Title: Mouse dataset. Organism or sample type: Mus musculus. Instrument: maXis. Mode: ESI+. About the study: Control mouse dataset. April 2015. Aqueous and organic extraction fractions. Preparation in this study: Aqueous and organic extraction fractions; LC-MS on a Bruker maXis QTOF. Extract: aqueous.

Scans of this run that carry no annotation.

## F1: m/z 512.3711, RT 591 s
main peaks, > 25 %: [112.0276 / 131.0000 / 223.0497 / 230.1333 / 293.1776 / 311.1884 / 348.2414 / 348.7414 / 349.2449]
other peaks, ≤ 25 %: [104.1063 / 109.0984 / 121.0987 / 134.9999 / 135.1147 / 149.0126 / 161.1335 / 184.1105 / 186.9466 / 193.1172 / 219.2059 / 237.2187 / 241.1088 / 293.2238 / 294.1851 / 311.2593 / 312.1898 / 312.2573 / 329.1978 / 330.2017 / 349.7404 / 350.2281 / 367.2163 / 369.3502 / 385.2315 / 386.2275 / 510.3916]

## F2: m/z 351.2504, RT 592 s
main peaks, > 25 %: [112.9886 / 261.2194 / 293.1810 / 294.1833 / 311.1880 / 349.2793 / 351.2477]
other peaks, ≤ 25 %: [93.0804 / 106.0353 / 109.1026 / 112.0239 / 117.0708 / 123.0787 / 131.0005 / 131.0910 / 133.1007 / 145.1000 / 149.1340 / 151.0061 / 159.1170 / 163.1492 / 171.9924 / 175.1599 / 179.1406 / 180.0213 / 187.1807 / 189.1612 / 191.1827 / 243.2005 / 268.9347 / 293.0597 / 295.1781 / 310.2127 / 312.1917 / 313.1847 / 330.2083]

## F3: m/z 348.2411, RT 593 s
main peaks, > 25 %: [131.0011 / 223.0470 / 293.1768 / 311.1881 / 312.1904 / 329.1981]
other peaks, ≤ 25 %: [91.0528 / 97.0999 / 98.9827 / 112.0275 / 121.0974 / 122.1035 / 126.9672 / 135.1144 / 136.0599 / 137.0908 / 137.1340 / 149.0130 / 151.1088 / 155.0361 / 160.9194 / 163.1499 / 167.0253 / 179.1414 / 184.2110 / 193.1277 / 202.1080 / 219.2108 / 230.1352 / 231.0185 / 231.1379 / 237.2231 / 290.1675 / 294.1787 / 301.1321 / 330.1922]

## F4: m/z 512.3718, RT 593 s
main peaks, > 25 %: [112.0276 / 131.0006 / 223.0476 / 230.1353 / 293.1797 / 311.1864 / 348.2376]
other peaks, ≤ 25 %: [93.0828 / 111.0759 / 135.1248 / 142.0235 / 147.1164 / 149.0157 / 161.1332 / 176.9767 / 181.0856 / 184.1073 / 188.1459 / 193.1153 / 202.1226 / 259.2581 / 268.0738 / 283.9799 / 294.1805 / 311.2593 / 312.1965 / 329.2012 / 348.7419 / 349.2383 / 352.7076 / 367.2091 / 369.3485 / 370.3557 / 385.2331 / 431.1291 / 477.9796]

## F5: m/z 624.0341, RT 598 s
main peaks, > 25 %: [622.0289]
other peaks, ≤ 25 %: [475.9928 / 477.9887 / 540.0054 / 558.0173]

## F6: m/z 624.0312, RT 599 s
main peaks, > 25 %: [622.0291]
other peaks, ≤ 25 %: [393.9705 / 455.9869 / 475.9927 / 477.9888 / 540.0062 / 558.0178]

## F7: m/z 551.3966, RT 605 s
main peaks, > 25 %: [112.0275 / 131.0016 / 197.1183 / 206.1236 / 243.1418 / 319.1936 / 337.2044 / 374.2572 / 374.7581]
other peaks, ≤ 25 %: [95.0855 / 98.9763 / 107.0850 / 109.1000 / 112.9909 / 121.0995 / 123.1175 / 133.1005 / 135.1152 / 149.0118 / 149.1306 / 167.0244 / 184.0715 / 215.1290 / 223.0482 / 244.1460 / 245.2254 / 263.2351 / 264.2366 / 320.1980 / 337.2715 / 338.2076 / 355.2142 / 375.2587 / 376.2531 / 393.2302 / 394.2289]

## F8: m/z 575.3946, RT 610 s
main peaks, > 25 %: [131.0014 / 221.1174 / 319.1931 / 367.1951 / 398.2564 / 398.7578]
other peaks, ≤ 25 %: [87.9034 / 91.0586 / 112.9865 / 113.9915 / 124.0753 / 129.0704 / 141.0578 / 149.0113 / 149.0826 / 161.0734 / 175.0922 / 183.1133 / 184.0718 / 189.1491 / 193.0890 / 197.1215 / 200.9722 / 211.1621 / 212.1152 / 239.0070 / 243.1411 / 265.2528 / 325.0739 / 330.1675 / 337.1968 / 337.2734 / 368.1893 / 374.2503 / 399.2602 / 515.3094]

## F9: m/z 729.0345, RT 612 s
main peaks, > 25 %: [374.2583 / 374.7592 / 377.2656]
other peaks, ≤ 25 %: [197.1182 / 206.1239 / 243.1422 / 319.1936 / 337.2040 / 375.2600 / 378.2692]

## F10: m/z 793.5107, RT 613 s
main peaks, > 25 %: [319.1933 / 337.2044 / 393.2304 / 439.2360]
other peaks, ≤ 25 %: [320.1978 / 338.2081 / 355.2159 / 356.2117 / 375.2206 / 394.2336 / 395.2384 / 440.2404]

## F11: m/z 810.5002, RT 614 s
main peaks, > 25 %: [319.1927 / 337.2035 / 393.2292 / 456.2250 / 457.2271]
other peaks, ≤ 25 %: [130.9993 / 184.0733 / 231.0055 / 320.1965 / 335.1674 / 336.8331 / 337.0999 / 338.2056 / 339.1731 / 339.2111 / 343.1886 / 355.2159 / 356.2093 / 383.2018 / 393.7278 / 394.2346 / 395.2336 / 409.2041 / 410.1993 / 411.2014 / 412.2055 / 413.2018 / 417.2247 / 453.7999 / 455.1929 / 458.2320 / 459.2166]

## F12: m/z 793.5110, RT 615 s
main peaks, > 25 %: [319.1930 / 337.2035 / 393.2292 / 439.2339]
other peaks, ≤ 25 %: [184.0723 / 320.1982 / 321.1981 / 338.2047 / 339.2061 / 341.1923 / 355.2138 / 363.2144 / 375.2137 / 394.2325 / 395.2308 / 440.2374 / 441.2440 / 655.4357]

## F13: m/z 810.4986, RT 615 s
main peaks, > 25 %: [319.1935 / 337.2036 / 393.2291 / 456.2234 / 457.2290]
other peaks, ≤ 25 %: [184.0717 / 213.0169 / 231.0179 / 243.0092 / 320.1949 / 322.2057 / 335.1636 / 337.2708 / 338.2063 / 339.2094 / 355.2131 / 356.2195 / 375.2154 / 393.7311 / 394.2334 / 401.7173 / 409.1904 / 410.2055 / 411.2039 / 412.2070 / 413.1951 / 458.2325]

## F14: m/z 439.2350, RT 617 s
main peaks, > 25 %: [319.1930 / 337.2040]
other peaks, ≤ 25 %: [112.0260 / 112.9935 / 131.0017 / 133.0323 / 143.0051 / 149.0096 / 155.0078 / 159.1142 / 175.1466 / 183.0324 / 189.0450 / 221.0829 / 263.1319 / 265.2332 / 320.1955 / 321.1882 / 338.1565 / 338.2086 / 339.2075 / 343.2250 / 355.2097 / 356.2143 / 363.1558 / 394.2444 / 397.2465 / 404.2589]

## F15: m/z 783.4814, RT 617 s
main peaks, > 25 %: [184.0735 / 319.1920 / 337.2035 / 393.2313 / 394.2340]
other peaks, ≤ 25 %: [117.0352 / 146.9807 / 149.1334 / 197.1142 / 217.1177 / 320.1941 / 322.1660 / 325.2053 / 338.2064 / 351.1244 / 355.2158 / 356.2123 / 374.2614 / 375.2185 / 377.2678 / 395.2482 / 425.2639 / 429.2044 / 429.7733 / 430.2098 / 431.1996 / 437.7120 / 442.2414 / 445.7262 / 454.2245 / 459.1325 / 556.3580 / 596.2946 / 599.4925 / 655.4566 / 762.2916]

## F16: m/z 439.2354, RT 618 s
main peaks, > 25 %: [319.1938 / 337.2029]
other peaks, ≤ 25 %: [94.9624 / 111.1136 / 112.0303 / 112.9913 / 119.0158 / 155.0100 / 168.0532 / 177.0403 / 186.0226 / 199.0610 / 209.0304 / 209.1287 / 219.0959 / 245.2253 / 253.1356 / 255.1348 / 265.1524 / 265.2593 / 286.1709 / 315.1644 / 317.1744 / 320.1954 / 321.2084 / 332.8854 / 335.1916 / 338.2066 / 341.3152 / 343.1930 / 355.2157 / 375.2241 / 379.2095 / 379.2522 / 393.2446 / 437.3334]

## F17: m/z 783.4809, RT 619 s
main peaks, > 25 %: [184.0732 / 319.1928 / 337.2032 / 393.2274 / 429.2075]
other peaks, ≤ 25 %: [185.0807 / 295.6756 / 317.1851 / 320.1981 / 322.1846 / 325.2067 / 338.2092 / 338.2471 / 339.2012 / 355.2138 / 359.7054 / 363.2252 / 374.2632 / 381.1576 / 385.2277 / 387.2232 / 394.2364 / 395.2273 / 397.2388 / 408.7087 / 411.2267 / 420.7254 / 429.7762 / 430.2154 / 430.5137 / 431.2214 / 440.3185 / 486.2779 / 578.5112 / 599.4991 / 723.4937]

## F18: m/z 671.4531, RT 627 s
main peaks, > 25 %: [317.1780 / 319.1937 / 335.1913 / 337.2011 / 341.1779]
other peaks, ≤ 25 %: [112.0312 / 148.9393 / 160.0823 / 223.1548 / 229.0607 / 245.0456 / 301.2074 / 318.1790 / 320.1991 / 338.2108 / 339.1409 / 341.2596 / 342.1783 / 355.2178 / 359.1930 / 360.2114 / 362.8110 / 363.2507 / 374.2650 / 375.2483 / 381.2215 / 392.1875 / 393.2334 / 394.2297 / 395.7448 / 443.9761 / 496.1185 / 622.0215 / 623.0385 / 633.4515 / 671.4559]

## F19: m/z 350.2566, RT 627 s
main peaks, > 25 %: [131.0010 / 149.0127 / 223.0497 / 231.1398 / 295.1945 / 313.2053 / 314.2081 / 331.2148]
other peaks, ≤ 25 %: [89.9509 / 93.0750 / 103.0199 / 105.0009 / 112.0266 / 113.9809 / 121.0327 / 135.0623 / 146.9856 / 157.0947 / 167.0253 / 197.1160 / 203.9057 / 204.1019 / 205.0327 / 217.1177 / 257.2447 / 266.1643 / 271.1651 / 294.8477 / 296.1943 / 302.2028 / 314.2745 / 319.1883 / 327.2123 / 332.2099 / 337.2144 / 342.1923]

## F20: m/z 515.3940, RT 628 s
main peaks, > 25 %: [112.0269 / 131.0001 / 223.0470 / 231.1416 / 295.1936 / 313.2042 / 331.2139 / 350.2545 / 350.7574 / 387.2400]
other peaks, ≤ 25 %: [98.9739 / 132.0035 / 196.1177 / 197.1181 / 203.1278 / 206.1220 / 222.1317 / 296.1943 / 313.2697 / 314.2029 / 314.2784 / 319.1979 / 337.2053 / 337.2733 / 338.1967 / 351.2545 / 362.2536 / 362.7545 / 363.2505 / 369.2318 / 371.2619 / 374.2565 / 388.2401 / 389.2389 / 393.2249 / 405.2510]

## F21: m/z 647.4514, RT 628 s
main peaks, > 25 %: [317.1782 / 335.1878]
other peaks, ≤ 25 %: [152.9910 / 180.9062 / 184.0715 / 186.1257 / 203.1902 / 223.0492 / 229.2504 / 231.1441 / 237.1092 / 244.0824 / 265.1263 / 277.1030 / 308.6827 / 313.2072 / 318.1796 / 319.1804 / 319.9236 / 335.2533 / 336.1947 / 337.1939 / 343.7497 / 362.2575 / 362.7502 / 367.2406 / 369.7315 / 387.1646 / 427.0723 / 453.2255 / 507.4059 / 521.2803 / 568.3835 / 625.4034 / 645.4713 / 647.4487]

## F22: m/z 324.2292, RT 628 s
main peaks, > 25 %: [186.2193 / 295.1947 / 296.1869 / 313.2076 / 314.2045]
other peaks, ≤ 25 %: [110.9794 / 112.9886 / 137.0658 / 149.0145 / 149.1360 / 154.0366 / 159.9186 / 173.1375 / 178.0825 / 181.0516 / 183.1051 / 187.2242 / 193.0530 / 193.1255 / 195.0658 / 208.0703 / 208.1335 / 226.9090 / 227.1009 / 228.0934 / 235.0898 / 237.1705 / 245.0784 / 249.1143 / 264.1389 / 267.1214 / 277.1096 / 285.2650 / 315.2137 / 317.1762 / 318.1781]

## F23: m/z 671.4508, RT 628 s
main peaks, > 25 %: [223.1560 / 224.1467 / 317.1766 / 318.1797 / 319.1929 / 335.1847 / 337.2062 / 341.1762 / 342.2674 / 350.2533 / 362.2546 / 371.2519 / 393.2585 / 622.0303]
other peaks, ≤ 25 %: [136.0657 / 207.0684 / 231.1407 / 237.1184 / 239.2306 / 313.1952 / 313.2755 / 320.2108 / 335.2290 / 337.2825 / 339.6954 / 342.1807 / 342.7690 / 344.2155 / 351.1133 / 355.2160 / 369.2255 / 375.2346 / 389.2655 / 405.2080 / 623.0350 / 671.4435]

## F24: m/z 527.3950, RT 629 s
main peaks, > 25 %: [112.0284 / 131.0005 / 223.0467 / 231.1420 / 337.2033 / 341.3028 / 350.2571 / 362.2551 / 362.7582 / 387.2380]
other peaks, ≤ 25 %: [95.0836 / 149.0117 / 155.0120 / 184.0742 / 197.1174 / 206.1194 / 221.2291 / 232.1425 / 240.1560 / 243.1422 / 263.2378 / 295.1944 / 313.2019 / 313.2663 / 319.1919 / 331.2159 / 333.2122 / 338.2036 / 342.3075 / 345.2122 / 350.7611 / 351.2638 / 354.2898 / 361.7540 / 363.2583 / 393.2044]

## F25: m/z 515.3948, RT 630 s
main peaks, > 25 %: [112.0287 / 131.0023 / 223.0491 / 231.1407 / 295.1935 / 313.2041 / 331.2136 / 350.2561 / 350.7592 / 387.2398]
other peaks, ≤ 25 %: [109.1018 / 112.9918 / 149.0108 / 239.2360 / 240.1471 / 243.1384 / 296.1933 / 299.1845 / 313.2697 / 314.2096 / 317.1956 / 332.2137 / 335.1938 / 341.2489 / 351.7587 / 359.2616 / 359.7752 / 362.2560 / 362.7601 / 363.2621 / 371.2662 / 374.2519 / 375.2545 / 375.2644 / 388.2452 / 405.2572]

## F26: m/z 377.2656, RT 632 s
main peaks, > 25 %: [317.1756 / 377.2628]
other peaks, ≤ 25 %: [91.0813 / 103.0199 / 104.1075 / 112.9950 / 120.9779 / 121.0370 / 121.1011 / 121.1509 / 123.1525 / 131.0011 / 134.9906 / 137.1357 / 144.9969 / 163.1258 / 166.9829 / 185.1252 / 185.9944 / 186.0578 / 187.9821 / 198.1214 / 203.1874 / 210.1222 / 220.0514 / 226.0674 / 271.1586 / 283.1253 / 311.1970 / 313.2099 / 318.1943 / 319.1964 / 320.1989 / 331.2222 / 363.2113 / 375.2435]

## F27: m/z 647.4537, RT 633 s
main peaks, > 25 %: [317.1763 / 335.1885 / 336.1887 / 337.2061]
other peaks, ≤ 25 %: [146.0822 / 156.0116 / 184.0760 / 186.9493 / 237.1831 / 239.2439 / 290.1607 / 295.1588 / 302.2097 / 306.1285 / 312.0171 / 312.2210 / 314.1783 / 316.1190 / 318.1802 / 319.1906 / 320.1930 / 320.3260 / 329.2141 / 331.2134 / 332.2060 / 338.1965 / 341.2011 / 349.0578 / 353.2210 / 369.2075 / 370.2024 / 373.4375 / 393.2331 / 395.2346 / 469.7910 / 617.0096]

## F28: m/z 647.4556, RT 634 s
main peaks, > 25 %: [317.1775 / 319.1936 / 337.2048 / 338.2048]
other peaks, ≤ 25 %: [157.0699 / 183.2345 / 199.0526 / 208.1221 / 293.1795 / 295.1781 / 298.1651 / 306.1320 / 311.1949 / 313.2744 / 318.0221 / 318.1833 / 320.1971 / 324.1992 / 327.1548 / 335.1872 / 338.2826 / 339.2064 / 345.2459 / 347.2605 / 355.2130 / 363.2468 / 369.2287 / 376.2588 / 377.2625 / 393.2328 / 409.1655 / 481.2701 / 507.8051 / 612.2779 / 635.3763 / 647.4473]

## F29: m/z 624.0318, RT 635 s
main peaks, > 25 %: [622.0292]
other peaks, ≤ 25 %: [455.9884 / 477.9856 / 540.0048 / 558.0181]

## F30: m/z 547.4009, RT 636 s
main peaks, > 25 %: [293.1778 / 311.1885 / 312.1906 / 329.1984]
other peaks, ≤ 25 %: [294.1799 / 295.1874 / 313.1918 / 330.2042 / 331.1987 / 545.3882 / 545.4050]
